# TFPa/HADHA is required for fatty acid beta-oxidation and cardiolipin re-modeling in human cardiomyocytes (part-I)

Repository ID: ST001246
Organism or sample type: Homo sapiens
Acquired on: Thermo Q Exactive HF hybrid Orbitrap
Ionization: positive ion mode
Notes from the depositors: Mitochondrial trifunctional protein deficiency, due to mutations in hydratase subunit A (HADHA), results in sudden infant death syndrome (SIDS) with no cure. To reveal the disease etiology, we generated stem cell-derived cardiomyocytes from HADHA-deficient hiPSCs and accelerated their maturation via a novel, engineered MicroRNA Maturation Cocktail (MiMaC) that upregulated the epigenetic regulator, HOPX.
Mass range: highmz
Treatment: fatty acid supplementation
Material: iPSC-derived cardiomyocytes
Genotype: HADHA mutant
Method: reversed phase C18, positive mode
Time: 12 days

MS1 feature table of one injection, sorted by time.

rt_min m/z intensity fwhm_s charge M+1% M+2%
9.60 1539.9537 8.6e4 6 - - -
9.60 1777.4329 6.8e4 8 - - -
9.60 1620.4011 6.7e4 2 - - -
9.60 1581.4309 6.3e4 7 - - -
9.60 1598.9078 6.2e4 12 - - -
9.60 1590.9208 6.0e4 8 - - -
9.60 1646.9083 5.5e4 7 - - -
9.60 1560.4336 5.0e4 2 - - -
9.60 1480.2402 4.6e4 7 - - -
9.60 1697.8349 4.5e4 6 - - -
9.60 1589.4160 4.5e4 7 - - -
9.60 1663.3830 4.4e4 2 - - -
9.60 1584.9175 4.4e4 2 - - -
9.61 1522.4740 3.3e5 8 - - -
9.61 1512.4874 2.2e5 6 1 25 -
9.61 1534.9765 1.3e5 6 - - -
9.61 1593.4297 7.1e4 5 - - -
9.61 1660.8767 5.3e4 7 - - -
9.61 1599.9074 5.3e4 8 - - -
9.61 1562.9467 1.5e5 9 - - -
9.61 1524.4920 1.4e5 6 - - -
9.61 1726.4164 1.0e5 6 - - -
9.62 1536.4811 6.0e4 3 - - -
9.63 1664.8964 9.6e4 5 - - -
9.63 1592.4267 8.3e4 6 - - -
9.63 1630.9524 6.5e4 9 - - -
9.63 1720.8501 6.3e4 5 - - -
9.63 1618.9157 6.3e4 5 - - -
9.63 1567.9218 6.1e4 2 - - -
9.63 1596.9025 4.6e4 1 - - -
9.63 1506.0403 4.7e5 6 - - -
9.63 1547.9810 2.7e5 7 1 35 -
9.63 1533.4661 2.3e5 8 - - -
9.63 1546.4762 1.3e5 3 1 47 26
9.63 1562.4436 1.1e5 8 - - -
9.63 1591.9220 1.1e5 8 - - -
9.63 1525.4985 9.4e4 3 - - -
9.63 1536.4890 7.7e4 3 - - -
9.63 1436.0010 6.9e4 4 - - -
9.63 1802.4468 6.7e4 5 - - -
9.63 1593.9173 5.9e4 3 - - -
9.63 1640.8889 5.9e4 9 - - -
9.63 1604.4320 5.3e4 4 1 113 -
9.63 1696.8316 4.9e4 14 - - -
9.63 1601.9111 4.4e4 4 1 95 -
9.63 1674.3778 4.4e4 4 - - -
9.64 1727.4200 1.2e5 6 - - -
9.64 1662.8922 1.2e5 7 1 82 -
9.64 1575.4544 6.4e4 4 2 101 -
9.64 1665.9013 6.0e4 5 1 86 51
9.64 1545.9728 5.3e5 7 1 102 -
9.64 1523.0653 4.0e5 6 - - -
9.64 1507.0464 3.4e5 12 - - -
9.64 1603.9309 2.0e5 7 1 117 103
9.64 1535.4824 1.3e5 6 - - -
9.64 1535.9821 1.1e5 6 1 40 -
9.64 1442.0089 8.3e4 6 - - -
9.64 1700.4017 7.3e4 6 1 105 -
9.64 1540.9613 6.9e4 5 - - -
9.64 1675.3847 5.7e4 4 - - -
9.64 1437.9950 5.3e4 3 1 62 -
9.64 1415.9935 4.8e4 6 1 113 -
9.64 1433.0210 4.5e4 2 1 76 45
9.65 1528.0239 2.6e5 14 - - -
9.65 1695.8280 6.8e4 9 - - -
9.65 1721.8488 6.7e4 5 1 85 77
9.65 1462.0198 6.3e4 9 1 78 93
9.65 1564.4435 5.0e4 4 - - -
9.65 1688.9094 5.3e4 6 1 96 62
9.65 1631.9546 4.8e4 8 - - -
9.66 1719.8463 5.0e4 4 - - -
9.68 1472.9609 7.2e4 9 - - -
9.72 1529.0289 2.2e5 11 - - -
9.72 1830.4774 2.0e5 5 1 113 -
9.72 1854.4778 1.2e5 4 1 144 -
9.72 1880.4940 1.1e5 4 1 133 -
9.72 1571.9929 8.4e4 8 1 90 50
9.72 1828.4610 6.9e4 4 1 116 -
9.72 1906.5088 6.0e4 4 1 149 98
9.72 1552.0127 5.9e4 7 - - -
9.72 1526.0831 4.7e4 5 1 27 -
9.72 1485.0514 4.6e4 5 1 79 41
9.74 1524.0733 3.1e5 5 1 48 -
9.74 1752.4315 1.6e5 5 1 111 -
9.74 1550.0060 1.3e5 9 1 85 -
9.74 1509.0546 5.8e4 8 - - -
9.75 1778.4476 2.4e5 5 - - -
9.77 1779.4512 3.0e5 5 - - -
9.77 1804.4632 2.3e5 7 1 127 -
9.77 1676.4005 1.9e5 4 1 117 -
9.79 1702.4163 3.0e5 4 1 123 -
9.80 1728.4315 4.6e5 5 1 114 -
9.80 1600.3678 6.8e4 2 1 110 -
9.80 1395.0057 6.7e4 5 - - -
9.80 1549.0834 6.0e4 5 - - -
9.80 1469.9378 5.9e4 6 1 121 -
9.80 1399.9619 4.7e4 8 1 78 -
9.81 1473.9723 5.1e5 5 1 88 -
9.81 1495.9543 3.5e5 7 - - -
9.81 1426.9814 2.3e5 8 - - -
9.81 1626.3838 2.1e5 3 1 108 -
9.81 1553.9131 1.0e5 5 1 98 85
9.81 1378.9830 6.4e4 6 1 40 -
9.81 1611.8699 5.3e4 3 1 74 93
9.82 1421.0223 4.2e5 7 1 83 -
9.82 1652.3995 4.0e5 4 1 115 -
9.82 1496.9574 3.0e5 7 - - -
9.82 1425.9773 2.8e5 7 - - -
9.82 1550.3504 8.4e4 3 1 102 49
9.82 1377.9795 8.2e4 8 - - -
9.82 1498.4742 6.2e4 4 1 74 -
9.82 1407.0049 5.9e4 8 1 27 -
9.82 1509.4669 5.7e4 7 2 117 -
9.83 1754.4467 5.8e5 5 1 120 -
9.83 1403.9957 4.6e5 7 1 82 -
9.83 1532.0540 5.9e4 6 1 86 56
9.83 1396.0101 5.5e4 5 - - -
9.84 1580.9341 1.4e5 9 - - -
9.84 1639.8897 7.4e4 10 - - -
9.84 1523.4795 5.5e4 6 - - -
9.84 1511.9868 4.7e4 8 2 109 -
9.85 1576.3670 1.5e5 4 1 109 61
9.85 1508.9567 5.5e4 5 1 121 -
9.85 1406.0021 1.8e5 7 - - -
9.85 1423.0300 1.6e5 7 1 29 -
9.85 1550.0972 6.1e4 6 1 41 -
9.85 1456.1222 5.7e4 2 1 70 -
9.85 1749.4928 4.6e4 4 1 110 -
9.85 1439.0185 4.5e4 5 1 72 -
9.85 1543.1303 4.5e4 7 1 88 -
9.86 1678.4148 5.7e5 5 1 114 -
9.86 1803.5308 7.9e4 6 - - -
9.86 1582.9367 7.7e4 8 - - -
9.86 1775.5075 7.6e4 4 1 122 77
9.86 1638.8915 6.8e4 10 - - -
9.86 1510.9746 5.7e4 6 2 100 -
9.86 1673.4595 4.7e4 4 1 130 -
9.86 1828.5414 7.6e4 4 - - -
9.87 1500.4914 6.0e4 7 - - -
9.87 1801.5208 8.4e4 4 1 113 -
9.88 1832.4926 5.6e5 6 - - -
9.88 1477.0691 1.4e5 6 - - -
9.88 1581.9343 1.3e5 9 - - -
9.88 1827.5387 5.7e4 5 - - -
9.88 1829.5408 4.8e4 4 - - -
9.89 1699.4761 6.5e4 5 1 112 -
9.89 1522.4732 5.2e4 8 - - -
9.90 1459.0365 7.2e5 6 1 26 -
9.90 1704.4308 7.2e5 6 1 114 -
9.90 1833.4968 6.4e5 6 - - -
9.90 1521.9711 5.3e5 8 1 89 -
9.90 1858.5076 2.6e5 8 1 105 -
9.90 1602.3827 2.2e5 5 1 116 57
9.90 1579.9296 1.4e5 9 - - -
9.90 1883.5136 1.0e5 7 - - -
9.90 1908.5252 5.3e4 5 1 123 -
9.90 1640.8934 5.2e4 10 - - -
9.90 1583.9377 4.4e4 4 - - -
9.90 1725.4921 7.2e4 5 1 116 -
9.90 1664.9071 6.0e4 9 - - -
9.90 1515.9524 5.8e4 8 1 92 -
9.90 1751.5081 5.6e4 6 - - -
9.91 1606.9508 1.0e5 7 1 68 53
9.92 1505.0266 6.9e5 7 - - -
9.92 1628.3995 5.1e5 5 1 116 70
9.92 1527.0070 2.8e5 8 - - -
9.92 1276.3537 2.0e5 4 1 123 -
9.92 1650.4640 1.1e5 4 1 49 -
9.92 1752.5122 8.1e4 6 - - -
9.92 1623.4435 6.7e4 5 1 118 83
9.92 1447.2477 4.5e4 4 - - -
9.92 1641.8991 4.3e4 9 - - -
9.94 1526.0015 3.3e5 7 - - -
9.94 1649.4597 8.5e4 5 - - -
9.94 1547.9879 2.0e5 7 1 93 45
9.94 1530.0376 1.0e5 11 - - -
9.94 1684.4452 8.9e4 5 - - -
9.94 1605.9474 6.2e4 8 - - -
9.94 1665.9075 5.5e4 10 1 68 -
9.96 1531.0439 8.4e4 11 - - -
9.96 1552.0169 5.3e4 10 1 69 -
9.97 1675.4770 9.3e4 5 1 129 64
9.97 1587.3901 4.7e4 4 1 65 -
9.98 1508.0569 1.9e5 12 1 86 37
9.98 1525.0842 1.9e5 12 - - -
9.98 1701.4928 1.3e5 3 1 100 63
9.98 1727.5077 1.2e5 5 1 116 79
9.98 1527.0959 6.0e4 13 - - -
9.98 1586.3857 4.9e4 3 - - -
9.98 1444.0241 4.8e4 9 - - -
9.99 1612.4031 4.9e4 4 1 112 64
10.00 1745.4656 4.8e4 8 - - -
10.02 1363.2043 6.0e4 4 1 112 56
10.03 1368.1584 8.6e4 4 1 99 56
10.06 1859.5128 2.6e5 4 - - -
10.06 1526.0902 1.3e5 13 - - -
10.07 1936.5582 8.8e4 4 - - -
10.08 1884.5250 2.3e5 4 1 132 -
10.08 1858.5075 2.0e5 4 - - -
10.08 1910.5414 1.8e5 4 1 133 101
